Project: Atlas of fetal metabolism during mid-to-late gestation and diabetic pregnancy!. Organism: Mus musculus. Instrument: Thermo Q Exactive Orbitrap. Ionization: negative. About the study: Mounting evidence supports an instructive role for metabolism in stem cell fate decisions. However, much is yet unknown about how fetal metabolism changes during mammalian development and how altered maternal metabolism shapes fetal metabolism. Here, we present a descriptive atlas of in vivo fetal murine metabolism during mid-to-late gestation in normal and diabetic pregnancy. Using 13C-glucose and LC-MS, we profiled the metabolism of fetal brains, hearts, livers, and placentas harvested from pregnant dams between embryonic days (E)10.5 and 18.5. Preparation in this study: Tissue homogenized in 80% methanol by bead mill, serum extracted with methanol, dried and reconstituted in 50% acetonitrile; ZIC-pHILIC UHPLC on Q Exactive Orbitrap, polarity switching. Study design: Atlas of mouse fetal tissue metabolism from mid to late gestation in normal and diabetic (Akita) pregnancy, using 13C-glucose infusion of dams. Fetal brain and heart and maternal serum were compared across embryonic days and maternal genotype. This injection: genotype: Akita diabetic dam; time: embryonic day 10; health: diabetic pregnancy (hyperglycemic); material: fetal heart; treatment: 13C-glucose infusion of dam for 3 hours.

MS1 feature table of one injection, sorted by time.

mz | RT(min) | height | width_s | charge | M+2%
146.091 | 8.16 | 2.3e5 | 15 | - | -
225.064 | 8.16 | 2.3e5 | 19 | - | -
152.011 | 8.16 | 2.2e5 | 22 | - | -
146.022 | 8.16 | 2.2e5 | 15 | - | -
168.042 | 8.16 | 1.6e5 | 22 | - | -
476.165 | 8.16 | 1.4e5 | 19 | 1 | 28
659.232 | 8.16 | 1.2e5 | 19 | 1 | 26
351.094 | 8.16 | 1.2e5 | 22 | - | -
427.125 | 8.16 | 1.2e5 | 19 | - | -
146.036 | 8.16 | 1.1e5 | 18 | - | -
294.052 | 8.16 | 1.0e5 | 19 | - | -
498.148 | 8.16 | 1.0e5 | 19 | 1 | -
280.036 | 8.16 | 1.0e5 | 19 | - | -
150.059 | 8.16 | 9.9e4 | 12 | - | -
228.064 | 8.16 | 9.4e4 | 19 | - | -
200.069 | 8.16 | 9.0e4 | 22 | - | -
652.193 | 8.16 | 6.8e4 | 15 | - | -
365.125 | 8.16 | 5.6e4 | 16 | - | -
98.973 | 8.16 | 5.3e4 | 22 | - | -
695.245 | 8.16 | 4.5e4 | 12 | - | -
512.178 | 8.16 | 4.5e4 | 12 | - | -
681.214 | 8.16 | 4.2e4 | 12 | - | -
548.191 | 8.16 | 3.9e4 | 12 | - | -
280.021 | 8.16 | 3.9e4 | 19 | - | -
158.126 | 8.16 | 3.5e4 | 228 | - | -
199.025 | 8.16 | 3.5e4 | 25 | - | -
534.160 | 8.16 | 3.4e4 | 12 | - | -
226.048 | 8.16 | 3.4e4 | 22 | - | -
156.066 | 8.16 | 3.2e4 | 60 | - | -
245.056 | 8.16 | 3.2e4 | 12 | - | -
235.046 | 8.16 | 2.7e4 | 38 | - | -
266.042 | 8.16 | 2.5e4 | 19 | - | -
242.080 | 8.16 | 2.5e4 | 13 | - | -
283.098 | 8.16 | 2.5e4 | 12 | - | -
127.003 | 8.16 | 2.4e4 | 22 | - | -
174.088 | 8.21 | 3.5e5 | 22 | - | -
168.027 | 8.21 | 2.8e5 | 28 | 1 | -
135.039 | 8.21 | 1.3e5 | 10 | - | -
146.070 | 8.21 | 1.2e5 | 16 | - | -
132.023 | 8.21 | 1.1e5 | 19 | - | -
297.083 | 8.21 | 1.0e5 | 25 | - | -
441.104 | 8.21 | 6.6e4 | 15 | - | -
213.017 | 8.21 | 5.7e4 | 22 | - | -
244.070 | 8.21 | 5.4e4 | 19 | - | -
397.130 | 8.21 | 4.9e4 | 19 | - | -
96.958 | 8.21 | 4.7e4 | 22 | - | -
244.017 | 8.21 | 4.5e4 | 19 | - | -
184.001 | 8.21 | 3.9e4 | 28 | - | -
407.089 | 8.21 | 3.1e4 | 16 | - | -
349.121 | 8.21 | 3.0e4 | 19 | - | -
221.067 | 8.21 | 2.4e4 | 25 | - | -
100.039 | 8.21 | 2.1e4 | 25 | - | -
130.050 | 8.26 | 3.3e5 | 19 | - | -
132.012 | 8.26 | 1.9e5 | 13 | - | -
131.082 | 8.26 | 1.3e5 | 19 | - | -
343.128 | 8.26 | 1.2e5 | 16 | - | -
211.024 | 8.26 | 1.2e5 | 22 | - | -
131.990 | 8.26 | 9.7e4 | 16 | - | -
283.105 | 8.26 | 9.7e4 | 19 | - | -
175.037 | 8.26 | 6.5e4 | 13 | - | -
182.975 | 8.26 | 5.1e4 | 373 | - | -
382.101 | 8.26 | 5.1e4 | 16 | - | -
132.043 | 8.26 | 4.9e4 | 19 | - | -
343.091 | 8.26 | 4.3e4 | 16 | - | -
279.084 | 8.26 | 4.0e4 | 13 | - | -
645.217 | 8.26 | 3.9e4 | 13 | - | -
272.089 | 8.26 | 3.9e4 | 35 | - | -
249.150 | 8.26 | 2.7e4 | 200 | - | -
213.078 | 8.26 | 2.2e4 | 61 | - | -
152.035 | 8.26 | 2.2e4 | 49 | - | -
315.096 | 8.32 | 3.2e5 | 19 | 1 | -
301.066 | 8.32 | 2.8e5 | 13 | 1 | 15
114.019 | 8.32 | 2.5e5 | 22 | 1 | -
334.126 | 8.32 | 1.5e5 | 19 | - | -
174.064 | 8.32 | 1.4e5 | 19 | - | -
215.032 | 8.32 | 8.8e4 | 19 | - | -
142.050 | 8.32 | 8.5e4 | 26 | - | -
133.026 | 8.32 | 8.5e4 | 22 | - | -
247.040 | 8.32 | 7.2e4 | 19 | - | -
343.995 | 8.32 | 6.5e4 | 22 | - | -
182.999 | 8.32 | 4.5e4 | 52 | - | -
278.052 | 8.32 | 3.9e4 | 22 | - | -
399.606 | 8.32 | 3.6e4 | 16 | - | -
112.016 | 8.32 | 3.5e4 | 16 | - | -
137.024 | 8.32 | 3.3e4 | 48 | - | -
357.106 | 8.32 | 2.9e4 | 33 | - | -
337.063 | 8.32 | 2.9e4 | 22 | - | -
287.050 | 8.37 | 3.7e5 | 16 | - | -
132.013 | 8.37 | 2.6e5 | 10 | - | -
181.014 | 8.37 | 2.5e5 | 26 | - | -
300.049 | 8.37 | 2.2e5 | 23 | 1 | -
132.024 | 8.37 | 1.7e5 | 16 | - | -
132.033 | 8.37 | 1.3e5 | 19 | - | -
132.047 | 8.37 | 1.3e5 | 19 | - | -
131.988 | 8.37 | 1.0e5 | 16 | - | -
305.996 | 8.37 | 9.0e4 | 19 | - | -
337.079 | 8.37 | 7.7e4 | 19 | - | -
343.118 | 8.37 | 7.7e4 | 13 | - | -
321.088 | 8.37 | 7.5e4 | 22 | - | -
182.042 | 8.37 | 6.1e4 | 19 | - | -
526.171 | 8.37 | 5.6e4 | 19 | - | -
265.068 | 8.37 | 5.0e4 | 13 | - | -
329.061 | 8.37 | 4.3e4 | 13 | - | -
193.013 | 8.37 | 4.0e4 | 23 | - | -
187.024 | 8.37 | 2.7e4 | 35 | - | -
392.097 | 8.37 | 2.5e4 | 16 | - | -
352.997 | 8.43 | 2.9e5 | 19 | - | -
154.011 | 8.43 | 2.6e5 | 19 | 1 | -
354.994 | 8.43 | 1.8e5 | 19 | 1 | 65
474.147 | 8.43 | 1.2e5 | 16 | - | -
304.044 | 8.43 | 1.1e5 | 16 | - | -
366.068 | 8.43 | 8.3e4 | 19 | - | -
132.007 | 8.43 | 5.5e4 | 13 | - | -
384.079 | 8.43 | 5.2e4 | 16 | - | -
186.040 | 8.43 | 5.1e4 | 57 | - | -
175.994 | 8.43 | 4.8e4 | 16 | - | -
184.036 | 8.43 | 4.7e4 | 16 | - | -
187.987 | 8.43 | 4.7e4 | 16 | - | -
306.050 | 8.43 | 3.5e4 | 16 | - | -
209.012 | 8.43 | 3.3e4 | 51 | - | -
147.034 | 8.43 | 3.1e4 | 33 | - | -
202.035 | 8.43 | 2.9e4 | 20 | - | -
209.009 | 8.43 | 2.9e4 | 39 | - | -
211.001 | 8.43 | 2.5e4 | 13 | - | -
308.099 | 8.48 | 1.9e5 | 23 | 1 | 18
304.061 | 8.48 | 1.3e5 | 19 | - | -
364.985 | 8.48 | 1.3e5 | 20 | - | -
558.065 | 8.48 | 1.2e5 | 19 | - | -
235.994 | 8.48 | 8.2e4 | 13 | - | -
191.010 | 8.48 | 7.0e4 | 19 | - | -
533.136 | 8.48 | 6.6e4 | 16 | - | -
364.050 | 8.48 | 6.1e4 | 13 | - | -
346.040 | 8.48 | 5.8e4 | 13 | - | -
243.099 | 8.48 | 5.8e4 | 19 | - | -
236.929 | 8.48 | 5.1e4 | 16 | - | -
284.039 | 8.48 | 4.6e4 | 13 | - | -
194.004 | 8.48 | 4.2e4 | 16 | - | -
264.041 | 8.48 | 4.2e4 | 16 | - | -
190.014 | 8.48 | 3.9e4 | 23 | - | -
176.993 | 8.48 | 2.8e4 | 13 | - | -
206.009 | 8.48 | 2.7e4 | 33 | - | -
169.985 | 8.48 | 2.4e4 | 16 | - | -
165.040 | 8.53 | 2.5e5 | 36 | - | -
273.002 | 8.53 | 2.5e5 | 16 | - | -
363.034 | 8.53 | 2.4e5 | 16 | - | -
390.982 | 8.53 | 1.7e5 | 33 | - | -
372.971 | 8.53 | 1.1e5 | 33 | - | -
382.996 | 8.53 | 1.1e5 | 36 | 1 | -
224.023 | 8.53 | 1.0e5 | 20 | - | -
158.951 | 8.53 | 1.0e5 | 20 | - | -
280.104 | 8.53 | 1.0e5 | 20 | - | -
487.100 | 8.53 | 9.5e4 | 20 | - | -
337.042 | 8.53 | 7.6e4 | 26 | - | -
243.088 | 8.53 | 7.1e4 | 20 | - | -
190.989 | 8.53 | 6.3e4 | 33 | - | -
355.052 | 8.53 | 6.1e4 | 26 | - | -
496.088 | 8.53 | 5.7e4 | 13 | - | -
191.090 | 8.53 | 5.2e4 | 26 | - | -
551.147 | 8.53 | 5.2e4 | 20 | - | -
182.928 | 8.53 | 4.5e4 | 101 | - | -
389.986 | 8.53 | 4.4e4 | 30 | - | -
442.962 | 8.53 | 4.4e4 | 13 | - | -
191.027 | 8.53 | 4.2e4 | 36 | - | -
147.077 | 8.53 | 3.9e4 | 33 | - | -
192.988 | 8.53 | 3.7e4 | 13 | - | -
162.040 | 8.53 | 3.4e4 | 54 | - | -
371.975 | 8.53 | 3.1e4 | 23 | - | -
129.002 | 8.53 | 3.0e4 | 29 | - | -
218.030 | 8.53 | 2.8e4 | 48 | - | -
391.033 | 8.53 | 2.7e4 | 13 | - | -
450.949 | 8.53 | 2.5e4 | 20 | - | -
191.031 | 8.53 | 2.4e4 | 19 | - | -
460.973 | 8.53 | 2.2e4 | 23 | - | -
291.013 | 8.59 | 2.7e5 | 19 | - | -
85.028 | 8.59 | 2.1e5 | 36 | - | -
429.058 | 8.59 | 1.9e5 | 19 | - | -
381.044 | 8.59 | 1.6e5 | 19 | - | -
99.008 | 8.59 | 1.5e5 | 43 | - | -
260.024 | 8.59 | 1.0e5 | 23 | - | -
203.067 | 8.59 | 8.4e4 | 23 | - | -
313.004 | 8.59 | 7.9e4 | 36 | - | -
152.980 | 8.59 | 7.7e4 | 26 | - | -
83.013 | 8.59 | 6.8e4 | 33 | - | -
314.958 | 8.59 | 6.4e4 | 19 | - | -
208.046 | 8.59 | 4.8e4 | 30 | - | -
213.001 | 8.59 | 4.7e4 | 26 | - | -
94.992 | 8.59 | 4.2e4 | 56 | - | -
184.989 | 8.59 | 3.7e4 | 40 | - | -
293.013 | 8.59 | 3.5e4 | 26 | - | -
468.959 | 8.59 | 3.0e4 | 23 | - | -
184.935 | 8.59 | 2.9e4 | 43 | - | -
408.047 | 8.59 | 2.8e4 | 13 | - | -
426.057 | 8.59 | 2.7e4 | 13 | - | -
365.050 | 8.59 | 2.6e4 | 16 | - | -
192.973 | 8.59 | 2.3e4 | 13 | - | -
185.056 | 8.59 | 2.0e4 | 26 | - | -
129.999 | 8.59 | 1.8e4 | 30 | - | -
122.024 | 8.64 | 1.5e5 | 39 | - | -
427.054 | 8.64 | 1.5e5 | 16 | - | -
182.991 | 8.64 | 1.1e5 | 49 | - | -
409.043 | 8.64 | 1.1e5 | 16 | - | -
515.056 | 8.64 | 8.1e4 | 17 | - | -
294.994 | 8.64 | 6.8e4 | 33 | - | -
313.045 | 8.64 | 5.6e4 | 20 | - | -
533.067 | 8.64 | 5.4e4 | 17 | - | -
424.038 | 8.64 | 4.0e4 | 17 | - | -
190.984 | 8.64 | 3.4e4 | 23 | - | -
326.039 | 8.64 | 3.4e4 | 17 | - | -
552.146 | 8.64 | 3.3e4 | 13 | - | -
209.063 | 8.64 | 3.2e4 | 23 | - | -
442.049 | 8.64 | 2.8e4 | 13 | - | -
420.109 | 8.64 | 2.8e4 | 36 | - | -
217.016 | 8.64 | 2.6e4 | 26 | - | -
345.011 | 8.64 | 2.2e4 | 13 | - | -
184.927 | 8.64 | 1.8e4 | 40 | - | -
125.023 | 8.64 | 1.6e4 | 30 | - | -
232.010 | 8.70 | 3.5e5 | 20 | - | -
112.039 | 8.70 | 2.5e5 | 27 | - | -
612.095 | 8.70 | 2.1e5 | 17 | 1 | 12
628.057 | 8.70 | 1.7e5 | 20 | 1 | -
190.018 | 8.70 | 1.6e5 | 30 | - | -
178.034 | 8.70 | 1.3e5 | 20 | - | -
817.111 | 8.70 | 1.2e5 | 13 | - | -
443.047 | 8.70 | 9.7e4 | 13 | - | -
611.091 | 8.70 | 9.6e4 | 17 | - | -
120.980 | 8.70 | 9.5e4 | 20 | - | -
839.094 | 8.70 | 8.4e4 | 13 | - | -
288.006 | 8.70 | 6.4e4 | 20 | - | -
534.065 | 8.70 | 5.1e4 | 13 | - | -
385.063 | 8.70 | 5.0e4 | 17 | - | -
130.061 | 8.70 | 4.4e4 | 17 | - | -
247.985 | 8.70 | 3.8e4 | 17 | - | -
265.987 | 8.70 | 3.5e4 | 17 | - | -
272.004 | 8.70 | 3.5e4 | 13 | - | -
367.052 | 8.70 | 3.4e4 | 13 | - | -
278.034 | 8.70 | 3.3e4 | 17 | - | -
217.035 | 8.70 | 2.8e4 | 64 | - | -
147.005 | 8.70 | 2.7e4 | 33 | - | -
115.049 | 8.70 | 2.4e4 | 20 | - | -
312.008 | 8.70 | 2.0e4 | 19 | - | -
86.024 | 8.70 | 1.8e4 | 47 | - | -
613.140 | 8.75 | 2.3e5 | 20 | 1 | 12
163.024 | 8.75 | 2.1e5 | 23 | - | -
260.994 | 8.75 | 1.5e5 | 20 | - | -
258.039 | 8.75 | 1.4e5 | 20 | - | -
364.028 | 8.75 | 1.1e5 | 14 | - | -
172.000 | 8.75 | 1.1e5 | 20 | - | -
273.039 | 8.75 | 9.1e4 | 20 | - | -
171.041 | 8.75 | 9.0e4 | 20 | - | -
253.050 | 8.75 | 8.5e4 | 23 | - | -
338.989 | 8.75 | 8.4e4 | 14 | - | -
421.117 | 8.75 | 6.2e4 | 20 | - | -
248.041 | 8.75 | 6.0e4 | 30 | - | -
229.083 | 8.75 | 5.8e4 | 23 | - | -
147.009 | 8.75 | 5.3e4 | 39 | - | -
231.998 | 8.75 | 4.1e4 | 14 | - | -
182.947 | 8.75 | 3.8e4 | 141 | - | -
391.982 | 8.75 | 2.9e4 | 23 | - | -
228.205 | 8.75 | 2.6e4 | 149 | - | -
616.150 | 8.75 | 2.3e4 | 14 | - | -
191.002 | 8.75 | 2.1e4 | 20 | - | -
184.995 | 8.75 | 1.8e4 | 33 | - | -
243.028 | 8.81 | 2.6e5 | 20 | - | -
246.968 | 8.81 | 7.9e4 | 17 | - | -
73.028 | 8.81 | 6.2e4 | 46 | - | -
184.967 | 8.81 | 5.8e4 | 46 | - | -
129.992 | 8.81 | 5.6e4 | 17 | - | -
198.954 | 8.81 | 4.0e4 | 39 | - | -
189.051 | 8.81 | 3.9e4 | 23 | - | -
513.134 | 8.81 | 3.9e4 | 20 | - | -
324.946 | 8.81 | 3.2e4 | 17 | - | -
156.942 | 8.81 | 2.8e4 | 30 | - | -
251.004 | 8.81 | 2.8e4 | 13 | - | -
232.025 | 8.81 | 2.5e4 | 17 | - | -
258.921 | 8.81 | 2.3e4 | 30 | - | -
206.047 | 8.81 | 2.1e4 | 23 | - | -
116.928 | 8.81 | 1.9e4 | 14 | - | -
141.018 | 8.81 | 1.6e4 | 23 | - | -
188.020 | 8.81 | 1.5e4 | 17 | - | -
448.113 | 8.87 | 2.0e5 | 20 | 1 | -
351.048 | 8.87 | 1.7e5 | 14 | - | -
233.078 | 8.87 | 1.4e5 | 20 | - | -
113.023 | 8.87 | 1.3e5 | 23 | - | -
172.957 | 8.87 | 1.1e5 | 46 | - | -
373.030 | 8.87 | 8.9e4 | 14 | - | -
157.013 | 8.87 | 7.2e4 | 30 | - | -
122.967 | 8.87 | 4.4e4 | 36 | - | -
195.030 | 8.87 | 3.6e4 | 17 | - | -
182.977 | 8.87 | 2.4e4 | 49 | - | -
202.072 | 8.87 | 1.8e4 | 23 | - | -
161.993 | 8.92 | 3.0e5 | 13 | - | -
398.131 | 8.92 | 2.2e5 | 20 | 1 | -
160.024 | 8.92 | 1.8e5 | 20 | - | -
177.040 | 8.92 | 1.7e5 | 20 | - | -
217.989 | 8.92 | 1.7e5 | 13 | - | -
351.100 | 8.92 | 1.4e5 | 13 | - | -
239.034 | 8.92 | 1.4e5 | 17 | - | -
167.009 | 8.92 | 1.2e5 | 23 | - | -
120.019 | 8.92 | 1.1e5 | 20 | - | -
260.089 | 8.92 | 1.0e5 | 17 | - | -
208.025 | 8.92 | 8.0e4 | 13 | - | -
167.997 | 8.92 | 7.7e4 | 17 | - | -
123.019 | 8.92 | 7.1e4 | 20 | - | -
139.991 | 8.92 | 6.6e4 | 17 | - | -
294.083 | 8.92 | 6.1e4 | 14 | - | -
376.119 | 8.92 | 5.6e4 | 13 | - | -
172.024 | 8.92 | 4.4e4 | 46 | - | -
140.016 | 8.92 | 4.4e4 | 17 | - | -
184.952 | 8.92 | 3.5e4 | 36 | - | -
196.025 | 8.92 | 2.6e4 | 72 | - | -
228.028 | 8.92 | 1.8e4 | 13 | - | -
193.035 | 8.98 | 3.7e5 | 20 | - | -
347.040 | 8.98 | 1.9e5 | 17 | 1 | -
274.141 | 8.98 | 8.0e4 | 16 | - | -
219.978 | 8.98 | 7.9e4 | 23 | - | -
266.088 | 8.98 | 6.5e4 | 23 | - | -
219.062 | 8.98 | 4.9e4 | 13 | - | -
141.008 | 8.98 | 3.7e4 | 16 | - | -
179.009 | 8.98 | 3.5e4 | 30 | - | -
503.162 | 8.98 | 3.4e4 | 34 | - | -
179.997 | 8.98 | 2.8e4 | 16 | - | -
300.020 | 8.98 | 2.5e4 | 27 | - | -
182.020 | 8.98 | 1.7e4 | 13 | - | -
335.966 | 9.03 | 3.6e5 | 13 | - | -
229.012 | 9.03 | 3.5e5 | 23 | 1 | 9
455.925 | 9.03 | 1.3e5 | 10 | - | -
242.991 | 9.03 | 1.2e5 | 10 | - | -
622.070 | 9.03 | 1.0e5 | 13 | - | -
209.020 | 9.03 | 6.7e4 | 20 | - | -
140.029 | 9.03 | 5.2e4 | 20 | - | -
140.055 | 9.03 | 5.0e4 | 16 | - | -
139.966 | 9.03 | 2.7e4 | 13 | - | -
326.989 | 9.08 | 2.7e5 | 13 | - | -
433.943 | 9.08 | 2.7e5 | 13 | - | -
629.897 | 9.08 | 2.7e5 | 14 | - | -
333.060 | 9.08 | 2.4e5 | 20 | - | -
194.996 | 9.08 | 2.4e5 | 23 | - | -
96.964 | 9.08 | 1.1e5 | 30 | - | -
183.030 | 9.08 | 9.7e4 | 46 | - | -
424.966 | 9.08 | 7.4e4 | 14 | - | -
749.856 | 9.08 | 5.4e4 | 10 | - | -
386.974 | 9.08 | 5.3e4 | 14 | - | -
185.027 | 9.08 | 3.3e4 | 127 | - | -
96.957 | 9.14 | 3.4e5 | 24 | - | -
194.975 | 9.14 | 2.9e5 | 24 | - | -
96.972 | 9.14 | 2.8e5 | 20 | - | -
96.981 | 9.14 | 2.3e5 | 17 | - | -
195.018 | 9.14 | 2.0e5 | 27 | - | -
182.009 | 9.14 | 1.9e5 | 40 | - | -
322.045 | 9.14 | 1.7e5 | 20 | - | -
167.001 | 9.14 | 1.7e5 | 20 | - | -
96.955 | 9.14 | 1.7e5 | 14 | - | -
727.874 | 9.14 | 1.4e5 | 14 | - | -
194.983 | 9.14 | 1.3e5 | 17 | - | -
138.019 | 9.14 | 1.3e5 | 30 | - | -
292.978 | 9.14 | 1.2e5 | 20 | - | -
182.955 | 9.14 | 1.2e5 | 132 | - | -
194.876 | 9.14 | 1.2e5 | 20 | - | -
135.944 | 9.14 | 9.0e4 | 37 | - | -
293.058 | 9.14 | 8.6e4 | 20 | - | -
194.919 | 9.14 | 8.5e4 | 30 | - | -
273.002 | 9.14 | 8.1e4 | 17 | - | -
176.960 | 9.14 | 7.7e4 | 24 | - | -
194.961 | 9.14 | 6.7e4 | 20 | - | -
78.965 | 9.14 | 5.8e4 | 20 | - | -
420.022 | 9.14 | 5.4e4 | 14 | - | -
302.065 | 9.14 | 4.3e4 | 20 | - | -
137.940 | 9.14 | 4.1e4 | 30 | - | -
423.162 | 9.14 | 4.0e4 | 30 | - | -
409.146 | 9.14 | 3.9e4 | 37 | - | -
78.976 | 9.14 | 3.7e4 | 24 | - | -
280.036 | 9.14 | 3.0e4 | 13 | - | -
79.965 | 9.14 | 2.8e4 | 14 | - | -
264.987 | 9.14 | 2.7e4 | 14 | - | -
254.034 | 9.14 | 2.3e4 | 20 | - | -
395.130 | 9.14 | 2.1e4 | 20 | - | -
381.204 | 9.14 | 1.8e4 | 33 | - | -
96.944 | 9.20 | 3.7e5 | 20 | - | -
96.980 | 9.20 | 2.9e5 | 17 | - | -
140.916 | 9.20 | 1.7e5 | 20 | - | -
684.832 | 9.20 | 1.4e5 | 17 | - | -
220.884 | 9.20 | 1.3e5 | 20 | - | -
96.974 | 9.20 | 1.1e5 | 17 | - | -
296.009 | 9.20 | 1.1e5 | 75 | - | -
96.976 | 9.20 | 1.0e5 | 98 | - | -
96.973 | 9.20 | 9.1e4 | 20 | - | -
782.810 | 9.20 | 9.0e4 | 17 | - | -
97.973 | 9.20 | 8.9e4 | 20 | - | -
695.203 | 9.20 | 7.9e4 | 17 | - | -
122.906 | 9.20 | 7.0e4 | 20 | - | -
300.851 | 9.20 | 6.9e4 | 17 | - | -
238.894 | 9.20 | 6.2e4 | 24 | - | -
347.097 | 9.20 | 5.9e4 | 14 | - | -
806.754 | 9.20 | 5.9e4 | 20 | - | -
490.882 | 9.20 | 5.8e4 | 20 | - | -
73.231 | 9.20 | 5.4e4 | 20 | - | -
298.046 | 9.20 | 5.3e4 | 27 | - | -
364.067 | 9.20 | 4.5e4 | 27 | - | -
136.022 | 9.20 | 4.4e4 | 17 | - | -
880.786 | 9.20 | 4.3e4 | 14 | - | -
